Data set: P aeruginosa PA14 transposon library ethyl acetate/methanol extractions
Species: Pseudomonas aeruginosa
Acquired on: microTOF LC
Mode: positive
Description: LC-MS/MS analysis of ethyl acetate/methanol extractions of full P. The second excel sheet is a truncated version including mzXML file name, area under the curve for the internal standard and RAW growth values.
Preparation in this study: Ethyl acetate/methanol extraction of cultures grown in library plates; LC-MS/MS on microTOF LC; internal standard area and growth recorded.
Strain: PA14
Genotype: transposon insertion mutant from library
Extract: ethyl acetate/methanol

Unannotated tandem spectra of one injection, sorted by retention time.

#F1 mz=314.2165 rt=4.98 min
strong (>30%): 159.0688 314.2136
medium (5-30%): 160.0776 162.0560 172.0788 174.0564 175.0638 176.0746 184.0751 185.0829 186.0875 188.0717 198.0928 312.2323
weak (<5%): 130.0657 143.0725 146.0622 147.0643 153.0274 158.0632 173.0821 183.0697 189.0768 199.0951 200.1006 201.0790 202.0909 209.0825 212.1095 214.1116 216.1085 226.1204 242.1570 245.1083 263.1186 298.2184

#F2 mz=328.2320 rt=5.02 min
strong (>30%): 159.0670 172.0795 326.2504 328.2307
medium (5-30%): 89.0363 132.0477 146.0593 158.0673 158.9911 160.0712 162.0566 170.0620 173.0887 174.0523 175.0591 177.0779 180.0675 183.0649 185.0798 186.0907 188.0675 191.0410 196.0956 198.1049 202.0876 211.0995 212.1009 217.1057 230.1255 233.9205 244.1291 268.1714 311.2287 312.1853
weak (<5%): 216.0926 233.1023

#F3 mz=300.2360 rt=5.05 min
strong (>30%): 184.0766 298.2184 300.2331
medium (5-30%): 159.0689 160.0749 172.0779 173.0795 185.0830 186.0916
weak (<5%): 168.0792 175.0680

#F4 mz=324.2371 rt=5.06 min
strong (>30%): 159.0688 172.0756 324.2357
medium (5-30%): 145.0828 146.0350 147.0549 150.0380 158.0671 160.0903 174.0882 174.9977 180.0661 182.1091 183.0685 184.0792 185.0800 186.0906 188.0663 190.0485 198.0942 199.0883 200.1149 202.1216 204.9771 221.1063 226.1197 230.0182 231.0150 242.1515 254.1494 268.9193 297.2109 322.0719

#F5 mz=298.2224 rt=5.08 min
strong (>30%): 184.0773 298.2198
medium (5-30%): 159.0694 172.0777 185.0842 186.0916
weak (<5%): 160.0743 168.0839 173.0851 198.0900

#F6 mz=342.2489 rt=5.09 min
strong (>30%): 342.2446
medium (5-30%): 134.9851 144.9832 153.1300 158.0592 159.0675 160.0684 162.0589 172.0779 173.0793 176.0703 180.0935 183.0715 184.0843 185.0889 196.0801 198.0948 200.0950 202.0856 222.1122 228.1330 230.1247 238.1218 240.2361 252.1416 254.1598 259.1531 296.2888 324.2340 325.2371 340.2213
weak (<5%): 186.0957 263.1290 299.1814

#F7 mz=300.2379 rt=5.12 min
strong (>30%): 300.2339
medium (5-30%): 159.0695 172.0772 184.0756 185.0813 298.2185
weak (<5%): 160.0724 168.0817 173.0848 175.0645 186.0909 198.0935

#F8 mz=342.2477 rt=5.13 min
strong (>30%): 340.2331 342.2444
medium (5-30%): 158.0602 159.0708 160.0738 162.0561 172.0765 174.0546 175.0612 183.0652 184.0753 185.0860 196.0802 198.0915 200.1114 210.0882 212.1068 214.0896 216.0928 224.1099 238.1249 244.1332 251.1253 324.2307
weak (<5%): 146.0595 163.1560 173.0758 185.0107 188.0718 199.0915 202.0854 203.1288 227.0984 240.2382 245.1363 252.1378

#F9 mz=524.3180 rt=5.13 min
strong (>30%): 357.1913 381.2615
medium (5-30%): 111.0817 124.9590 153.1280 154.1332 165.0994 171.1345 173.0051 177.0018 185.0127 203.0228 209.0914 221.1063 227.0216 229.1587 252.1516 264.1119 281.1374 287.1334 298.2297 300.0749 305.1309 313.1211 322.8618 329.1338 349.1571 378.1533 378.2401 382.2547 389.9824 391.1539 392.9460 416.4474 433.2501 453.0674

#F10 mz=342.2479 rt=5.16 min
strong (>30%): 159.0692 172.0778 324.2293 342.2434
medium (5-30%): 95.0837 132.9928 144.0481 145.0520 160.0735 161.0783 162.0529 164.0608 170.9903 174.0564 175.0590 184.0773 185.0832 186.0833 187.0311 188.0697 196.0754 198.0941 199.0972 200.1044 212.1027 214.0977 216.1052 227.0648 230.1205 231.0923 238.1260 245.1124 252.1354 259.9536 270.2482 340.2302

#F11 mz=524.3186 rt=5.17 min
strong (>30%): 211.1293 287.1209 357.1889 381.2641
medium (5-30%): 71.0511 125.0230 153.1272 159.0060 166.0425 167.0048 177.0186 186.0176 187.0623 189.0201 203.0287 207.0078 245.1102 263.1111 265.3043 273.1795 281.1807 302.6971 305.1205 306.1335 323.1364 337.1608 347.1231 348.1333 358.1828 382.2589 383.1771 406.9029 409.1778 410.1107 411.1957 415.2253

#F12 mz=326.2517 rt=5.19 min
strong (>30%): 324.2343 326.2479
medium (5-30%): 159.0678 160.0737 172.0749 173.0857 184.0765 185.0876 198.0906 210.0911
weak (<5%): 139.0056 146.0352 158.0588 175.0648 183.0688 186.0991 190.0465 197.0874 199.0877 200.0979 201.1076 214.1105 224.1051 235.0818 245.1158 251.0692 254.1692 256.1546 295.2028 296.2441

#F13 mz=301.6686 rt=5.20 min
strong (>30%): 159.0690 160.0671 174.0580 175.0636 244.1388 286.1877 299.2229
medium (5-30%): 147.0932 150.0611 172.0168 175.0052 176.0698 178.0460 184.0751 185.0846 187.0882 188.0721 191.0584 200.0694 214.0866 215.0909 216.1060 218.0080 228.1169 231.0532 238.1604 247.1457 288.1922 298.3542 300.0662

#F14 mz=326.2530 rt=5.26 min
strong (>30%): 172.0766 324.2329 326.2498
medium (5-30%): 159.0691 160.0754 173.0822 184.0756 185.0829 198.0929
weak (<5%): 183.0717 186.0921 199.0980 212.1100

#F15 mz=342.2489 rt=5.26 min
strong (>30%): 158.0587 159.0675 160.0765 172.0778 175.0642 184.0744 186.0979 324.2325
medium (5-30%): 92.0627 145.0521 146.0575 147.0703 173.0841 176.0657 187.0972 188.0752 197.2399 198.0856 200.1077 201.1079 202.0853 212.1327 213.1141 214.1109 226.1245 228.1398 240.1357 240.2280 241.0814 244.1327 258.1631 263.1183 268.1676 272.1779 325.2243 330.2216

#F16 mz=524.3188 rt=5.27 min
strong (>30%): 211.1329 357.1934 381.2628
medium (5-30%): 116.9822 153.1291 172.9966 185.0204 187.0598 191.0267 196.0958 209.0857 227.0990 245.1090 263.0427 263.1231 293.1917 305.1220 331.1550 382.2831 409.1692 415.2384 433.2447 509.3022
weak (<5%): 75.0493 86.0310 142.9944 158.9980 171.1348 253.1342 311.1239 317.1358 375.2213 397.2409 402.6967 437.1992 438.2661

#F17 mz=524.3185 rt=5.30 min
strong (>30%): 153.1294 211.1310 357.1909 381.2616 415.2329
medium (5-30%): 71.0510 85.0297 98.9726 158.9999 169.0507 171.1414 177.0034 185.0159 187.0468 191.0322 195.0171 203.0212 203.0940 221.0361 221.1047 227.0945 245.0348 245.1024 263.0402 263.1164 287.1210 305.1214 311.1242 317.1341 323.1403 329.1296 331.1336 391.1690 397.2192 416.2347 433.2440

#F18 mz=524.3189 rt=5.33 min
strong (>30%): 211.1319 357.1861 381.2620
medium (5-30%): 71.0511 85.0304 97.0640 124.9945 135.1181 153.1318 179.0255 185.0076 186.0175 187.0587 193.1169 221.0965 227.0981 228.0693 245.1360 246.0349 249.0233 263.0457 263.1218 264.1219 281.1267 292.1555 303.0852 305.1362 329.1218 331.1526 346.0313 358.1981 392.1626 395.4766 415.2312 427.1812 514.0497

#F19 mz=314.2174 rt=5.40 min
strong (>30%): 175.0616 314.2129
medium (5-30%): 128.9878 129.0674 130.0686 132.0766 145.0441 146.0592 159.0700 162.0583 170.0936 174.0603 176.0782 185.0796 186.0549 188.0727 189.0716 193.0547 201.0804 202.0874 203.0284 227.0883 228.1076 240.1318 242.1510 245.0995 258.2194 259.0805 263.1281 272.1938 296.3361 312.2179
weak (<5%): 104.0553 133.0588 147.0668 198.0909

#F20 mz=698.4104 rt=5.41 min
strong (>30%): 263.0417 315.1038 409.2924 503.2479 555.3457
medium (5-30%): 85.0288 123.0424 135.1135 169.0491 171.0681 173.0361 199.1674 201.0172 214.0825 245.0370 245.1157 249.0834 257.1579 263.1336 271.0342 295.0056 301.1572 305.1269 329.1362 331.0786 333.1108 349.0729 387.3050 391.1562 410.2859 442.9614 446.1600 531.2683 537.2271 549.2430 571.3148

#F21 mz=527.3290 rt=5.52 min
strong (>30%): 509.3191
medium (5-30%): 137.0291 137.1261 153.1298 205.0135 224.1209 242.1514 266.1356 270.1913 297.1119 300.0858 301.0846 313.0984 314.0966 355.1615 356.1734 357.1953 358.1950 368.1431 369.1589 372.0302 378.1655 381.2526 382.2705 383.2771 387.2054 389.2902 394.8181 397.1773 413.2438 420.1887 439.1606 468.2658 510.3124 511.3340 527.3260

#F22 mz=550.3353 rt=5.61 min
strong (>30%): 211.1297 357.1881 407.2747
medium (5-30%): 86.0311 98.9762 107.0876 153.1299 158.9981 177.0205 179.0173 185.0888 189.1606 196.8553 203.0243 205.0319 208.0273 245.0345 245.1030 253.1141 263.0455 263.1257 267.1037 271.1151 281.1276 289.1283 313.1325 329.1279 330.1292 331.1536 335.1395 349.1426 358.1953 373.1651 391.1793 399.2509 441.2537

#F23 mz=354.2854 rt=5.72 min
strong (>30%): 172.0760 354.2805
medium (5-30%): 159.0700 186.0995 203.0645 276.9103
weak (<5%): 80.9471 101.9528 125.1011 158.0666 173.0937 198.0906 242.1606 247.0853 274.2861 285.2023 293.2453 315.1422 336.1658 352.2714

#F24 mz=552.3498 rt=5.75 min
strong (>30%): 211.1324 239.1588 357.1888 409.2957
medium (5-30%): 141.0043 158.9978 169.0455 181.1640 187.0534 189.1515 193.1080 202.0126 219.0108 221.1629 229.1439 235.1015 244.1290 245.0361 255.1255 256.1650 286.1903 287.1156 296.2004 315.1487 317.1375 334.1828 337.1255 385.2159 409.1945 424.2222 427.2339 438.0122 438.1989 452.2473 535.3506 545.6196

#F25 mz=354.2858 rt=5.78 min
strong (>30%): 159.0690 172.0793 352.2638
medium (5-30%): 85.0288 95.0153 116.9890 130.0760 145.0519 166.9800 173.0904 186.1740 199.0971 200.0606 212.0916 227.0981 252.9210 260.0871 287.3382 298.2113 324.3175

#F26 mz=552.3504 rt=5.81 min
strong (>30%): 211.1341 357.1911 409.2926
medium (5-30%): 85.0278 98.9733 116.9843 169.0451 173.0253 185.0140 187.0531 199.1660 205.0859 221.0297 227.0977 237.1186 239.1608 263.0420 268.1746 273.1322 281.1434 311.1354 317.1368 333.1459 337.1132 340.3157 347.1604 385.2180 390.7619 391.1846 409.1764 409.6709 410.2968 439.2260 443.2561 445.2848 550.6176

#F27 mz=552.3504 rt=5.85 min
strong (>30%): 211.1339 357.1811 385.2147 409.2929
medium (5-30%): 102.0881 153.1330 155.1235 163.1474 169.0436 171.1366 174.0626 181.1587 197.9742 203.0192 219.1859 231.1210 239.1613 247.0555 254.1182 263.1177 268.1665 269.1068 273.1312 281.1588 283.2682 286.1613 291.1657 297.1662 305.1151 306.1441 357.9651 396.2751 425.2570 440.2155 443.2611 539.3540

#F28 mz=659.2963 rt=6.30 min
strong (>30%): 659.2885
medium (5-30%): 143.9946 199.1511 209.0486 274.8888 289.0046 332.0191 335.3024 340.2812 583.2253 587.7025 594.2880 639.3171
weak (<5%): 391.1787

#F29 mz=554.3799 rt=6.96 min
strong (>30%): 554.3724
medium (5-30%): 198.0818 215.1749 243.1139 276.1579 287.1001 292.1768 298.2109 325.1784 375.1956 420.1485 513.3698 550.6403 551.4408 551.6281
weak (<5%): 392.4397 534.4197 552.3928

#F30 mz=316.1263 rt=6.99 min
strong (>30%): 175.0646 188.0727 260.0605 314.2111
medium (5-30%): 114.0110 129.0384 130.0685 131.0882 142.0277 146.0590 154.0219 156.0855 158.0607 160.0763 161.0763 163.1066 166.0667 172.0776 174.0709 186.0530 187.0652 189.0699 190.0903 192.0639 194.0388 198.0853 214.1139 217.0301 221.9214 223.1004 236.1088 258.1577 272.2000 300.2505 303.1845 316.1225

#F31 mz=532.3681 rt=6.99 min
strong (>30%): 532.3638
medium (5-30%): 81.0734 147.0931 173.0716 229.1579 275.1842 292.1440 308.0987 314.2603 319.2175 375.2078 432.2675 529.3787 530.3843

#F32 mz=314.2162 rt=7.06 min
strong (>30%): 146.0592 175.0607 186.0677 202.0846 312.2035
medium (5-30%): 133.0291 147.0657 155.9659 160.0359 167.1031 172.0706 174.0511 176.0618 187.0617 188.0679 189.0809 213.0854 226.1137 312.3763

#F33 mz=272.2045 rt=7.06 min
strong (>30%): 159.0669 175.0648 184.0739 270.1823
medium (5-30%): 145.0477 148.8685 158.0585 158.9342 160.0681 162.0581 172.0774 174.8621 176.0695 185.0850 186.0865 189.0809 198.0947 200.0961 211.2193 214.1288 228.1072

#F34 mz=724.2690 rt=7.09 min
strong (>30%): 683.2307 685.2302
medium (5-30%): 333.0326 359.0460 381.0682 415.1095 667.2000 668.2059 669.2062 684.2349 686.2338
weak (<5%): 279.1066 417.1107 628.1672 629.1619

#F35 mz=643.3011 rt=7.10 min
strong (>30%): 110.0291 198.0907 240.1414 256.2359 258.1577 260.1654 283.2592 286.1756 289.0148 314.2001 329.2252 330.3132 343.2498 401.2387 440.9644 519.2788 587.2377 623.3167

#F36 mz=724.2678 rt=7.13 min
strong (>30%): 683.2292 684.2383 685.2298
medium (5-30%): 223.0531 333.0302 335.0289 359.0441 361.0476 415.0998 629.1608 667.2066 668.2088 669.1948 686.2320
weak (<5%): 271.2023 613.1274

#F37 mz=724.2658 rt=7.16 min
strong (>30%): 683.2335 684.2339 685.2320
medium (5-30%): 359.0476 399.0730 415.1001 416.1059 435.1186 627.1776 667.2062
weak (<5%): 288.1925 381.0766 385.0884 388.3097 417.1107 459.2884 483.1543 549.2198 628.1813 668.2234 669.1899 706.5086 721.3605

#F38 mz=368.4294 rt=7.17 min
strong (>30%): 368.4239
medium (5-30%): 225.0664 268.2610 324.1110 325.1101 350.2892
weak (<5%): 310.3187

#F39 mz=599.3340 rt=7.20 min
strong (>30%): 260.1656 599.3270
medium (5-30%): 258.1489 261.1689

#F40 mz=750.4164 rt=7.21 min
strong (>30%): 709.3786 710.3868
medium (5-30%): 256.1136 260.1712 301.1443 413.2607 414.2808 631.4113 656.3011 693.3450 711.3768 712.3932
weak (<5%): 252.8801 288.1812 409.3615 491.2995 599.2852 632.4047 653.3489 695.3135
